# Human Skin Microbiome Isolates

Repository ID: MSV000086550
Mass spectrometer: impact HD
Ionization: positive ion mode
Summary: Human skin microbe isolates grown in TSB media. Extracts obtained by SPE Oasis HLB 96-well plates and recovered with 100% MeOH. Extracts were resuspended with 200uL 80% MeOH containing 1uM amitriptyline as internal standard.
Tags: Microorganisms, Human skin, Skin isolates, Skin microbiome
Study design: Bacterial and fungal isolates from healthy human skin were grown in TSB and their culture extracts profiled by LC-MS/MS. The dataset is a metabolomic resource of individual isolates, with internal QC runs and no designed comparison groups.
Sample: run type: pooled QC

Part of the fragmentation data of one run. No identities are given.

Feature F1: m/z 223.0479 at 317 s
strong (>30%): 190.984 207.016 208.995
medium (5-30%): 151.004 169.015 191.983 192.980 196.957 209.996 210.993

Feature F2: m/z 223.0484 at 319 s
strong (>30%): 190.984 207.017 208.995
medium (5-30%): 73.018 151.004 169.015 191.986 196.958 209.994 210.994

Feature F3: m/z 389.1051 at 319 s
strong (>30%): 223.048 225.028 299.051
medium (5-30%): 149.024 167.036 207.016 226.029 227.024 281.039 300.052

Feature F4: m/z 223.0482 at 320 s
strong (>30%): 190.984 207.016 208.995
medium (5-30%): 169.015 191.985 196.958 209.994 210.994
weak (<5%): 73.018 208.016

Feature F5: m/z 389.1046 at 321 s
strong (>30%): 223.049 225.028
medium (5-30%): 149.024 167.037 207.017 226.029 227.023 281.040 299.051 300.050

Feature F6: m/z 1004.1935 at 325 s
strong (>30%): 344.147
medium (5-30%): 212.085 213.087 247.091 327.118 345.147 509.181 644.262 1004.187

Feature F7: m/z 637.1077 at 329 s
strong (>30%): 637.108
medium (5-30%): 621.154
weak (<5%): 333.062 619.095 622.171

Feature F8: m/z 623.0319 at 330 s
strong (>30%): 477.986 540.004 558.015 623.032
medium (5-30%): 331.945 393.963 413.972 415.966 455.982 475.990

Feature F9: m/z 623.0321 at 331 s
strong (>30%): 477.986 540.004 558.015 623.032
medium (5-30%): 331.945 393.964 413.971 415.967 455.982 475.990

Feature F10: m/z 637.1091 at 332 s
strong (>30%): 637.109
weak (<5%): 499.258 621.147 635.263

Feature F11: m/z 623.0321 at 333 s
strong (>30%): 477.986 540.005 558.016 623.032
medium (5-30%): 331.946 393.964 413.972 415.967 455.984 475.989

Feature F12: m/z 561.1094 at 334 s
strong (>30%): 561.109
weak (<5%): 227.011 559.127 559.523

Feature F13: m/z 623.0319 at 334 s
strong (>30%): 477.986 540.005 558.015 623.032
medium (5-30%): 331.944 393.964 413.972 415.968 455.983 475.990

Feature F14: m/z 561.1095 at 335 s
strong (>30%): 561.108
medium (5-30%): 559.130
weak (<5%): 357.054 559.284 559.515

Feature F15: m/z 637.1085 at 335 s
strong (>30%): 637.109
medium (5-30%): 635.303
weak (<5%): 283.250 559.060 595.175 619.103

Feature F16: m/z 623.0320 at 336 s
strong (>30%): 477.986 540.004 558.014 623.032
medium (5-30%): 331.945 393.964 413.972 415.968 455.983 475.989

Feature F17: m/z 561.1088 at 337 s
strong (>30%): 561.109
medium (5-30%): 559.284
weak (<5%): 559.121 559.515

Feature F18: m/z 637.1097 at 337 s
strong (>30%): 637.107
medium (5-30%): 596.186 635.304
weak (<5%): 255.215 283.253 619.100

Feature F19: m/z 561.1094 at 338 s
strong (>30%): 561.109
medium (5-30%): 519.257 559.125 559.288

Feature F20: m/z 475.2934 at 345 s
strong (>30%): 251.034 307.099 363.164
medium (5-30%): 223.046 225.030 252.037 299.052 308.102 364.169
weak (<5%): 419.225

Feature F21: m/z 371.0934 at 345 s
strong (>30%): 266.987 268.968 284.997 299.050
medium (5-30%): 73.018 267.983 269.968 281.038 286.001 286.996

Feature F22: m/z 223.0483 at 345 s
strong (>30%): 190.983 207.015 208.995
medium (5-30%): 132.991 151.004 169.016 192.981 196.957 209.999 210.995

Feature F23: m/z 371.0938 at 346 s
strong (>30%): 266.987 268.966 284.998 299.050
medium (5-30%): 73.018 167.036 283.019 285.998 286.996 303.012

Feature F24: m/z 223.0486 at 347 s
strong (>30%): 190.983 207.016 208.996
medium (5-30%): 151.003 169.014 191.984 192.979 196.958 209.996 210.995

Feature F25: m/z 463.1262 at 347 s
strong (>30%): 223.048 225.028 281.039 299.051 300.052
medium (5-30%): 207.016 224.049 226.029 284.999 301.049

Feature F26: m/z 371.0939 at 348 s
strong (>30%): 266.987 268.966 284.998 299.051
medium (5-30%): 73.018 281.040 283.023 285.999 286.995 303.009

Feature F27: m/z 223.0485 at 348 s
strong (>30%): 190.984 207.016 208.996
medium (5-30%): 169.016 191.985 196.959 208.016 209.996 210.992
weak (<5%): 151.004

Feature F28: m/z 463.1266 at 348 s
strong (>30%): 223.049 225.028 281.040 299.051 300.052
medium (5-30%): 207.016 224.049 226.029 284.999 301.049

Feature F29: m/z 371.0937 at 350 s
strong (>30%): 266.987 268.967 284.999 299.052
medium (5-30%): 73.018 91.031 281.041 283.022 286.000 286.995

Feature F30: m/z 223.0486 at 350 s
strong (>30%): 190.984 207.017 208.995
medium (5-30%): 73.019 169.017 191.985 196.959 198.974 209.995 210.995
